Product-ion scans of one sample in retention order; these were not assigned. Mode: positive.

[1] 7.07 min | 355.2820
83.0511[44]
89.0586[44]
95.0853[41]
97.0656[83]
109.1027[93]
111.1155[61]
133.1005[42]
136.1106[42]
177.1691[47]
179.1533[42]
182.1171[58]
200.1280[47]
223.1410[41]
235.0862[54]
263.2420[59]
267.1528[44]
272.1310[43]
279.2653[59]
319.2708[42]
331.3011[57]
336.2973[46]
337.2783[55]
338.2713[48]
338.2986[49]
353.2688[54]
353.3022[107]
353.3482[51]
355.2836[1000]

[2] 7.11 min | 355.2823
81.0702[45]
83.0892[60]
111.1176[51]
114.0920[81]
121.0991[81]
127.1101[78]
133.0984[58]
135.0884[52]
139.0791[43]
155.1465[43]
186.2269[43]
198.2022[45]
200.2348[78]
211.1747[44]
225.1852[45]
261.2534[91]
263.2387[82]
274.2687[52]
281.2530[43]
289.2959[43]
293.2145[47]
319.2655[72]
320.1688[52]
335.2987[53]
338.3005[57]
353.3161[58]
353.3487[47]
355.2810[1000]

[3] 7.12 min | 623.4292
125.0954[82]
155.1060[89]
175.1483[116]
185.1321[82]
187.1483[151]
189.1200[81]
197.1319[135]
239.1809[80]
241.1223[82]
241.1992[98]
249.1738[85]
255.1756[78]
260.1739[78]
267.1773[119]
295.2131[105]
311.2514[80]
321.2332[84]
351.2321[138]
427.3463[83]
435.3299[118]
445.3717[87]
463.3788[110]
605.4099[171]
607.4225[107]
621.3990[147]
621.4280[119]
621.4842[122]
623.4302[1000]

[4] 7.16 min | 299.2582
79.0566[364]
83.0856[364]
95.0843[705]
96.0887[300]
97.0995[941]
103.0748[386]
107.0847[341]
109.1010[586]
111.1168[664]
115.0794[354]
125.1348[527]
133.0992[436]
139.1465[304]
153.0882[318]
153.1251[514]
163.1497[563]
167.1417[336]
181.1642[618]
199.1728[514]
221.2306[354]
235.2392[400]
239.2348[886]
245.2253[886]
257.2474[464]
263.2376[1000]
279.2789[300]
281.2455[541]
299.2555[655]

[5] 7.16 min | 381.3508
81.0720[60]
85.1009[109]
107.0844[101]
111.1172[64]
131.0854[134]
134.1094[64]
137.1378[67]
145.1011[209]
146.1056[70]
151.1507[87]
158.1097[69]
159.1182[185]
167.1083[66]
173.1320[94]
174.0876[69]
185.1345[114]
199.1503[60]
201.1635[86]
203.1802[85]
208.2211[64]
213.1623[93]
227.1780[81]
350.1284[65]
363.2876[120]
363.3136[61]
365.2669[83]
365.3011[69]
381.3501[1000]

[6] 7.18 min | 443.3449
95.0854[787]
97.1008[343]
107.0852[366]
109.1021[470]
133.1008[597]
149.1325[369]
159.1200[388]
161.1313[317]
171.1029[410]
175.1076[369]
187.1471[418]
189.1092[384]
218.1680[340]
237.2207[395]
238.1534[351]
299.2777[351]
381.3562[395]
395.3237[325]
399.3206[395]
423.3262[332]
423.3617[392]
424.3116[373]
425.3258[717]
426.2836[317]
427.3046[455]
427.3576[519]
441.3404[1000]
441.7436[313]

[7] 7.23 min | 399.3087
95.0858[79]
101.0982[63]
107.0851[65]
119.0933[63]
121.0993[57]
125.0941[57]
141.1309[62]
155.1105[82]
167.1086[66]
179.1043[91]
183.1151[57]
188.1502[59]
215.1253[57]
218.1122[59]
270.2158[57]
275.1135[56]
299.1636[102]
339.2955[71]
350.2697[56]
363.3277[75]
379.3326[56]
382.3266[73]
383.2663[94]
397.3015[99]
397.3145[150]
397.3310[102]
397.3467[78]
399.3082[1000]

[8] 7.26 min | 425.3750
109.1018[412]
127.1129[224]
149.0252[394]
149.1308[222]
151.1120[211]
151.1497[222]
158.1171[177]
161.1320[305]
163.0801[207]
163.1461[277]
171.1129[235]
177.1641[235]
187.1507[250]
189.1612[471]
191.1786[224]
197.1360[218]
201.1638[340]
203.1802[207]
211.1082[214]
233.1937[264]
271.1597[192]
273.2601[235]
287.1997[190]
391.2902[301]
407.2947[220]
409.2986[198]
409.3412[224]
425.3748[1000]

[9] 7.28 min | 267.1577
87.0402[61]
93.0688[166]
98.9842[129]
111.1154[71]
123.1142[68]
141.0991[104]
144.1056[85]
145.0977[68]
156.8945[68]
163.1486[89]
167.1079[73]
168.0965[101]
172.0997[101]
179.1388[61]
180.1513[76]
186.1216[93]
191.1090[62]
196.1185[69]
204.1077[68]
207.1552[78]
209.1155[79]
224.0950[65]
226.0455[76]
237.1418[89]
248.1406[76]
249.1845[87]
250.1551[64]
267.1566[1000]

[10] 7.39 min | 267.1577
83.0819[61]
98.9810[88]
101.0583[117]
109.1012[97]
114.0920[78]
145.1003[81]
155.0512[88]
173.0923[61]
185.1081[65]
186.1163[82]
189.1301[74]
195.1094[65]
208.0978[81]
211.1083[72]
211.1372[52]
213.1322[55]
221.1409[86]
224.1220[59]
225.0992[63]
228.1158[52]
231.0285[61]
233.2244[117]
249.1503[68]
249.1847[56]
250.1679[67]
251.1310[69]
251.2413[77]
267.1554[1000]

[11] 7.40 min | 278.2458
93.0689[47]
95.0867[57]
107.0872[82]
108.0873[73]
111.1090[65]
119.0890[59]
121.0277[66]
121.0988[63]
139.0392[73]
149.0234[1000]
149.0954[57]
150.0262[60]
163.1487[66]
167.0312[55]
173.1342[120]
182.1529[51]
201.1620[57]
205.0896[129]
223.0889[90]
224.1220[65]
232.1267[60]
237.0930[52]
239.2437[49]
240.0531[53]
259.2128[48]
261.2278[65]
271.2070[49]
278.2437[349]

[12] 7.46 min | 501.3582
97.1047[189]
121.0660[186]
123.1143[175]
136.1221[140]
137.0597[369]
137.1353[134]
161.1362[158]
179.1096[147]
181.0858[333]
194.1026[195]
247.1052[149]
275.2725[134]
277.1485[164]
313.2711[142]
319.2693[132]
378.2777[149]
383.3256[142]
437.3546[178]
466.3352[175]
473.3602[375]
481.3441[149]
482.3809[132]
483.3405[162]
483.3691[195]
498.3580[248]
499.3253[243]
499.3712[459]
501.3554[1000]

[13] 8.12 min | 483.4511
89.0787[19]
97.1178[67]
107.1049[48]
109.1192[32]
111.1392[23]
123.1400[29]
124.1083[20]
125.1170[146]
127.1276[19]
166.1272[26]
171.1313[84]
173.1668[19]
177.1373[21]
189.1440[50]
190.1458[29]
191.2083[29]
217.1821[29]
227.1662[45]
233.1920[19]
378.3705[34]
409.4134[41]
445.4438[24]
455.4682[21]
465.4472[20]
467.4490[20]
481.4326[30]
481.5070[29]
483.4514[1000]

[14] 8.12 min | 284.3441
93.0923[39]
95.1062[36]
99.0951[35]
102.1107[37]
107.1089[42]
109.1234[42]
111.1380[97]
121.1208[47]
125.1559[44]
130.1424[34]
139.1339[62]
149.1562[58]
167.1707[38]
171.1711[40]
177.1939[41]
186.2212[34]
191.2132[35]
195.2098[97]
201.2081[34]
213.2202[53]
227.2343[43]
241.2544[37]
247.2814[115]
262.9393[42]
265.1880[38]
265.2976[87]
266.3003[33]
284.3446[1000]

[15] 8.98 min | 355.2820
149.0276[11]
165.0947[16]
172.0948[12]
177.1305[15]
191.1451[14]
192.0973[11]
209.1288[19]
225.1531[17]
227.1352[17]
229.1440[13]
232.1148[13]
239.0994[12]
249.2603[10]
276.1337[13]
295.2574[11]
321.2443[9]
336.2220[12]
338.3409[8]
340.6633[8]
349.1474[14]
353.1758[13]
353.1916[14]
353.2628[26]
353.3464[8]
355.2829[1000]

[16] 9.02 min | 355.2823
95.0859[10]
100.0775[10]
171.1026[10]
186.1945[14]
189.1384[11]
191.1093[12]
195.1151[9]
217.0831[11]
251.1375[13]
255.1164[12]
284.2984[19]
312.3243[9]
313.1399[10]
313.3123[9]
321.1999[9]
325.3262[10]
330.0766[9]
336.2142[9]
336.2780[10]
337.1972[10]
337.3324[11]
338.3482[13]
351.9165[10]
353.1863[14]
353.2193[13]
353.2610[19]
353.3488[11]
355.2831[1000]

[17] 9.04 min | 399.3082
83.0910[20]
91.0508[17]
105.0684[18]
107.0831[16]
124.0890[16]
129.0540[17]
133.1007[21]
135.0943[15]
172.1024[17]
189.0891[29]
191.1367[18]
199.0710[15]
203.1774[17]
253.1988[18]
261.2557[15]
271.0924[18]
299.1597[57]
300.1736[19]
300.7274[15]
311.2955[16]
342.2867[19]
380.3105[19]
381.2570[19]
383.3405[17]
397.2883[18]
397.3257[31]
397.3745[53]
399.3083[1000]

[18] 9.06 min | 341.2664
83.0837[50]
97.0989[39]
110.0597[52]
141.9825[63]
155.1069[76]
178.1850[42]
194.0667[56]
282.2755[32]
284.3098[67]
299.1917[45]
301.1377[58]
301.1722[47]
302.1494[46]
303.1696[57]
323.2209[32]
324.2225[46]
325.1933[58]
339.2561[70]
339.2847[37]
339.3426[108]
339.6986[30]
341.2664[1000]

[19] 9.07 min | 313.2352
107.0852[69]
115.0731[64]
124.0846[58]
132.0889[79]
141.9826[55]
143.0815[38]
155.0872[43]
174.0038[42]
175.1490[60]
181.0144[38]
189.1247[53]
205.1972[29]
219.1353[36]
223.0668[73]
226.0727[33]
230.1441[46]
231.1797[37]
234.1940[61]
245.1250[54]
254.1456[47]
272.1475[34]
273.1454[53]
293.2062[54]
295.0967[35]
311.1441[41]
311.1974[53]
311.2569[57]
313.2348[1000]

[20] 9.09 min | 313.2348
85.0653[37]
99.0441[38]
125.0921[48]
133.0870[50]
154.8373[47]
175.9973[45]
178.0923[45]
180.1250[41]
183.1014[49]
209.0225[30]
210.8891[37]
211.1750[58]
218.2035[43]
233.0911[37]
235.1718[29]
243.1186[39]
245.1206[56]
263.0069[35]
275.1865[68]
276.2031[36]
287.1530[13]
293.1161[28]
293.2080[54]
294.2097[12]
311.1345[12]
311.2544[49]
313.2336[1000]

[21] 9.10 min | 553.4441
89.0597[48]
98.0829[42]
122.0623[51]
133.0836[79]
163.1133[51]
177.1120[44]
178.1294[51]
193.1209[47]
207.1012[42]
215.1543[44]
254.1046[47]
254.1489[54]
272.1739[42]
273.2409[44]
293.2931[55]
295.2281[97]
321.1730[57]
327.2147[431]
328.2184[93]
528.5036[42]
535.4467[46]
536.4653[60]
550.5371[49]
551.3489[55]
551.4271[138]
551.5613[42]
551.9007[97]
553.4433[1000]

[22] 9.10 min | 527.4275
85.1001[70]
91.0547[72]
99.0401[68]
99.0836[73]
123.0835[63]
135.0944[72]
145.1052[83]
151.0707[87]
177.1120[65]
197.1922[66]
245.1309[86]
247.1243[62]
255.1990[76]
269.1519[62]
283.1548[60]
283.1950[66]
387.3448[70]
411.3615[66]
415.4440[62]
425.3036[65]
487.3286[66]
488.3649[64]
521.3663[68]
523.8431[63]
524.3563[81]
524.8550[120]
525.4055[129]
527.4277[1000]

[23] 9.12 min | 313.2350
98.9847[58]
115.9620[61]
142.1627[39]
148.0922[45]
149.0227[49]
151.1098[55]
158.9885[51]
163.1438[76]
177.0511[67]
189.1084[65]
190.1103[43]
198.0249[52]
199.1371[51]
205.1574[45]
207.2099[68]
223.1381[49]
228.1340[61]
243.0999[50]
243.1371[62]
249.1127[59]
253.1389[50]
271.1483[40]
279.1581[55]
295.1959[39]
301.0759[54]
311.2221[35]
311.2677[74]
313.2349[1000]

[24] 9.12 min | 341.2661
106.0632[33]
123.1144[32]
125.0921[50]
127.1505[57]
134.9650[54]
141.9826[54]
149.1295[43]
165.0129[28]
199.0979[64]
200.0949[30]
206.1924[36]
224.1370[38]
238.1321[56]
242.1586[60]
243.1464[47]
249.1880[47]
297.0535[48]
301.0793[50]
301.1465[40]
305.1843[37]
309.2069[41]
323.1748[39]
325.2760[50]
336.8177[33]
339.2508[134]
339.3461[39]
339.6623[25]
341.2672[1000]

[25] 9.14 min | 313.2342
105.0705[57]
115.9663[55]
125.0965[67]
127.0788[41]
129.9975[42]
137.1028[59]
155.1046[48]
156.0816[60]
156.9894[43]
191.1066[62]
193.1512[56]
221.1500[43]
247.1368[44]
254.0950[43]
255.2371[49]
261.1916[47]
267.1502[49]
279.1614[43]
281.1879[60]
291.1284[51]
293.1433[53]
293.2079[96]
294.2233[54]
301.1656[65]
311.1485[49]
311.2100[45]
311.2534[50]
313.2353[1000]

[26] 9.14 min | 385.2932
86.0638[61]
136.8934[11]
137.0889[23]
152.9605[48]
163.0955[52]
170.1599[34]
175.0438[28]
177.1438[66]
213.1556[32]
226.2073[36]
247.0430[12]
297.1974[28]
309.2123[28]
317.2446[26]
333.2408[39]
337.3141[45]
339.3326[36]
341.8715[51]
350.1957[14]
365.3563[41]
367.1788[28]
367.3273[39]
383.2848[99]
383.3148[62]
383.3268[36]
383.4070[31]
383.4381[12]
385.2934[1000]

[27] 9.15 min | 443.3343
119.0848[63]
124.0913[70]
149.1368[55]
169.0802[60]
175.1122[53]
180.0209[52]
190.1624[59]
202.1078[56]
212.1728[66]
213.1208[59]
214.1407[63]
215.1051[67]
216.1030[100]
235.1748[51]
255.2149[58]
297.2317[68]
311.2326[54]
326.0940[55]
346.2115[79]
352.6815[63]
391.6999[65]
405.3436[55]
423.4197[56]
425.3853[57]
426.4482[56]
441.2977[166]
441.3778[79]
443.3335[1000]

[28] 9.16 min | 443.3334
95.0878[48]
108.0935[40]
109.1025[44]
123.1165[42]
127.0765[35]
142.0963[43]
159.0812[37]
165.1584[36]
186.1049[50]
201.1254[39]
205.1260[41]
219.2177[52]
223.0977[45]
226.9494[54]
228.2390[33]
235.1290[38]
253.1135[38]
270.0998[43]
315.1906[41]
322.1605[38]
353.6751[44]
386.3553[44]
399.2510[34]
408.4553[38]
441.2216[41]
441.3004[284]
441.3726[35]
443.3348[1000]

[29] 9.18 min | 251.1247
98.9906[184]
105.0725[154]
124.0757[99]
136.0805[104]
165.0920[91]
166.0846[114]
193.1069[110]
207.1383[82]
212.0858[99]
215.1396[91]
216.1526[106]
225.1321[89]
233.1547[137]
234.1058[95]
234.1575[95]
251.1258[1000]

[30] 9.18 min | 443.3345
121.0277[44]
134.1026[42]
168.0863[46]
171.0972[38]
201.1676[42]
202.1048[41]
203.1831[47]
206.1580[44]
210.1216[49]
215.1058[76]
227.1410[38]
270.2552[56]
287.2000[42]
294.1276[38]
306.1817[39]
333.1934[40]
359.0251[37]
363.3601[55]
382.3175[38]
385.3087[41]
390.7166[48]
401.2113[44]
402.2433[39]
405.3112[38]
427.3576[44]
441.2949[107]
441.4150[55]
443.3343[1000]

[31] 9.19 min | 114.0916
96.0809[62]
114.0901[1000]

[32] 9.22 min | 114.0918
96.0791[100]
114.0923[1000]

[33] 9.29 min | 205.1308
101.0579[323]
104.0520[245]
122.0689[181]
125.0721[255]
130.0802[274]
144.1035[274]
148.0921[299]
164.0948[323]
164.1152[181]
164.1331[137]
165.1125[427]
172.0530[274]
176.0791[196]
177.1173[240]
178.0578[265]
178.1193[201]
179.1258[44]
189.1084[93]
189.8007[181]
205.1284[1000]

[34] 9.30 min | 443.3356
95.0840[56]
109.0984[42]
159.1164[47]
165.1637[53]
187.0528[53]
203.1125[46]
205.1946[49]
208.2071[56]
225.1055[42]
235.2420[41]
244.1240[43]
244.1800[60]
247.1088[45]
269.1977[53]
271.1714[56]
288.2356[57]
305.1616[44]
320.3436[48]
367.3009[43]
389.4214[42]
395.3559[49]
423.3586[65]
423.4036[64]
425.3407[49]
427.3840[43]
441.3111[75]
441.3653[56]
443.3355[1000]

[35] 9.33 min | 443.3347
93.0690[32]
97.1029[41]
159.0161[29]
161.1213[39]
175.0702[44]
181.1617[31]
183.1176[32]
187.1479[35]
194.0862[36]
213.1179[49]
214.0709[47]
217.2003[42]
239.2347[34]
254.1140[29]
271.0436[30]
328.2876[37]
332.3487[38]
343.2219[34]
344.2428[32]
352.0471[38]
378.3401[33]
428.3511[37]
437.8127[39]
439.6573[34]
441.1770[58]
441.3589[29]
441.3842[36]
443.3353[1000]

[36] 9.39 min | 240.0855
83.0856[289]
158.0798[175]
160.0882[182]
172.0969[607]
172.1208[225]
186.2134[164]
198.0892[211]
224.0834[193]
240.0858[1000]

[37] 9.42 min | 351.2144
89.0624[64]
99.1133[58]
100.8526[58]
113.1385[70]
114.1430[71]
125.1365[86]
129.1602[63]
133.0871[139]
133.1260[81]
137.1307[65]
148.8819[63]
151.0959[73]
152.1011[50]
189.1357[58]
195.1178[57]
258.9889[68]
268.1775[61]
308.2027[58]
332.1638[55]
333.1173[70]
333.1536[49]
333.2589[100]
333.2981[98]
335.2745[161]
336.2810[50]
349.1973[251]
349.2327[76]
351.2154[1000]

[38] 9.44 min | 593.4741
124.0873[79]
191.1752[72]
197.1167[81]
202.1360[85]
224.1519[89]
276.1633[74]
297.2350[75]
311.2159[116]
313.2361[297]
325.2687[72]
355.2476[108]
364.3234[86]
377.2232[92]
401.3070[75]
416.2789[72]
421.8257[89]
428.2645[77]
429.3843[80]
443.3037[79]
502.5020[89]
503.3268[76]
562.3738[77]
579.0862[74]
590.3966[83]
590.4466[129]
590.5473[77]
591.4585[382]
593.4707[1000]

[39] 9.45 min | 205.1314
87.0403[123]
101.0624[379]
108.0894[125]
130.0882[130]
135.9715[159]
144.1036[149]
151.0853[128]
158.0785[138]
164.0795[76]
164.1202[29]
165.0920[133]
175.9840[123]
177.0749[133]
178.1242[277]
183.9793[125]
187.0934[65]
189.1056[151]
205.1312[1000]

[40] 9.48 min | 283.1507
95.0859[169]
101.0593[229]
111.0799[208]
133.9599[151]
134.0980[176]
153.1104[166]
171.1181[151]
183.1013[95]
184.1385[155]
186.1101[331]
187.1206[239]
187.1505[151]
189.1329[158]
190.1376[141]
213.8876[127]
214.0097[144]
216.1292[67]
217.0803[134]
223.1232[222]
241.1356[180]
243.0906[183]
248.2286[70]
249.1409[183]
254.0379[155]
265.1504[208]
266.1466[225]
281.1711[180]
283.1533[1000]

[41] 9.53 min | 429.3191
137.1005[209]
137.1331[106]
167.1110[138]
189.1603[135]
191.1835[122]
195.0206[122]
209.1201[173]
219.0382[154]
223.1559[252]
225.1083[111]
227.0063[157]
233.2276[125]
246.1532[160]
267.1204[187]
291.1249[125]
299.2022[160]
326.3309[111]
394.2653[103]
395.2844[146]
395.3713[119]
396.3483[125]
409.3035[106]
411.2766[122]
413.3919[114]
427.2389[268]
427.3019[144]
427.3452[217]
429.3183[1000]

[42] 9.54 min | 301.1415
107.0482[167]
109.1025[145]
145.9637[249]
148.1115[240]
162.1043[195]
167.0750[172]
196.0826[158]
221.1351[190]
223.1321[217]
233.0727[190]
239.8746[77]
243.1618[204]
247.1335[231]
249.1848[231]
255.1004[281]
257.1206[235]
259.0880[267]
265.1518[163]
267.1655[226]
271.7443[72]
283.1604[240]
283.2282[208]
285.1620[199]
299.1781[177]
299.2572[267]
299.3500[136]
301.1378[1000]

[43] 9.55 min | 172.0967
87.0480[1000]
100.0755[656]
112.0710[552]
113.0708[731]
114.0644[851]
158.0872[508]
160.0555[731]

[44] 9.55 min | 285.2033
98.9827[208]
103.0728[217]
114.0538[246]
148.9862[329]
165.0945[329]
181.0893[362]
182.1020[280]
195.0872[266]
195.1400[338]
203.1151[251]
215.1284[329]
226.1444[208]
228.1309[203]
228.2029[246]
233.1790[275]
233.9111[198]
240.2226[193]
244.1455[256]
244.1828[232]
245.1250[271]
260.1707[188]
267.2016[357]
268.1253[217]
282.9339[213]
283.1781[256]
283.2483[213]
283.2704[208]
285.2036[1000]

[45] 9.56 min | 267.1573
87.0484[27]
98.9826[16]
100.0735[21]
101.0590[72]
112.0773[20]
161.1312[16]
165.1109[22]
167.1134[40]
172.0973[133]
177.0854[17]
181.0973[19]
186.1148[124]
187.1115[16]
194.0798[24]
200.8604[15]
208.0955[18]
209.1132[27]
222.1620[17]
224.0952[15]
225.1350[23]
240.1055[28]
249.1415[126]
250.1501[18]
251.1026[15]
251.1341[20]
252.1591[16]
265.2520[17]
267.1577[1000]

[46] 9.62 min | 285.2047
95.0820[224]
110.0681[194]
139.0791[139]
147.1164[238]
169.1034[194]
171.0219[184]
184.2113[163]
185.1407[173]
189.1247[231]
200.1089[218]
203.1010[139]
217.0807[211]
221.9843[190]
228.0949[170]
229.1289[116]
233.1547[187]
239.1423[150]
243.1246[235]
244.1300[122]
251.2004[156]
263.0389[146]
267.1628[143]
267.2114[160]
269.1321[146]
282.0919[197]
283.1487[208]
283.1948[150]
285.2042[1000]

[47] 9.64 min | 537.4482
133.0984[47]
156.0964[54]
170.1236[55]
173.1342[47]
193.1291[54]
206.1952[60]
211.1315[103]
236.1330[52]
239.9824[50]
254.1393[57]
265.0645[53]
267.1585[93]
281.3078[58]
283.1855[139]
307.2751[47]
311.2184[391]
311.2746[45]
312.2242[98]
366.3829[53]
380.2525[54]
389.0720[60]
417.7322[55]
430.3076[51]
531.3315[58]
534.4217[57]
535.3649[65]
535.4202[70]
537.4501[1000]

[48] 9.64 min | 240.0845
97.0637[180]
100.1073[188]
123.0879[192]
142.1271[106]
142.1603[208]
158.0873[216]
172.0963[1000]
173.1006[200]
180.0662[212]
180.0902[212]
185.1028[192]
193.0517[176]
197.0553[286]
223.2064[326]
240.0857[686]

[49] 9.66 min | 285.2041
80.9468[133]
91.9752[31]
107.0846[106]
110.0807[82]
112.1237[133]
123.1122[145]
136.0272[39]
147.0779[121]
151.1098[89]
177.0882[116]
182.0940[123]
185.0758[155]
185.1056[162]
204.1166[116]
227.1502[77]
228.0979[92]
232.0966[87]
240.2320[123]
241.1233[140]
242.1382[176]
251.1254[106]
251.1974[94]
280.9079[157]
283.1481[155]
285.2052[1000]

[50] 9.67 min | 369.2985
90.9788[202]
108.0584[174]
122.1084[166]
181.0760[148]
184.0792[148]
190.0664[169]
193.0628[97]
201.0465[115]
229.0658[95]
230.0145[166]
231.0650[153]
236.0200[87]
240.1334[100]
247.1711[159]
251.0210[143]
254.1140[97]
259.1714[100]
284.2061[148]
301.1483[105]
323.1891[100]
329.2355[110]
345.0806[128]
349.2031[118]
351.2828[95]
367.1711[113]
367.2076[481]
367.2449[90]
369.2981[1000]

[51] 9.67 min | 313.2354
109.0983[37]
119.0826[32]
121.0999[40]
125.0987[42]
127.1146[37]
154.0195[35]
156.0120[38]
183.0987[44]
191.1340[39]
201.1001[18]
214.0941[25]
214.1348[29]
218.1300[33]
219.1706[18]
227.0363[42]
243.1464[42]
245.1624[40]
253.1040[31]
254.1361[23]
258.1993[26]
271.1319[30]
274.1814[39]
279.1846[30]
288.8567[32]
311.1816[56]
311.2487[42]
311.7343[25]
313.2362[1000]

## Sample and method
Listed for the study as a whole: Homo sapiens, environmental samples
Instrument: maXis
Study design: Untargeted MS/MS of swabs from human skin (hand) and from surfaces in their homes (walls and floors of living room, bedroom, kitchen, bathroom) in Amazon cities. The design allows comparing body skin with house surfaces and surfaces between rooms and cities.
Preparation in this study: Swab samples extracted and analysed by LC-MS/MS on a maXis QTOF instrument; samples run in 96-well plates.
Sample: material: house wall surface
Dataset: Amazon skin and environmental samples
Keywords: Amazon, skin, environment
Repository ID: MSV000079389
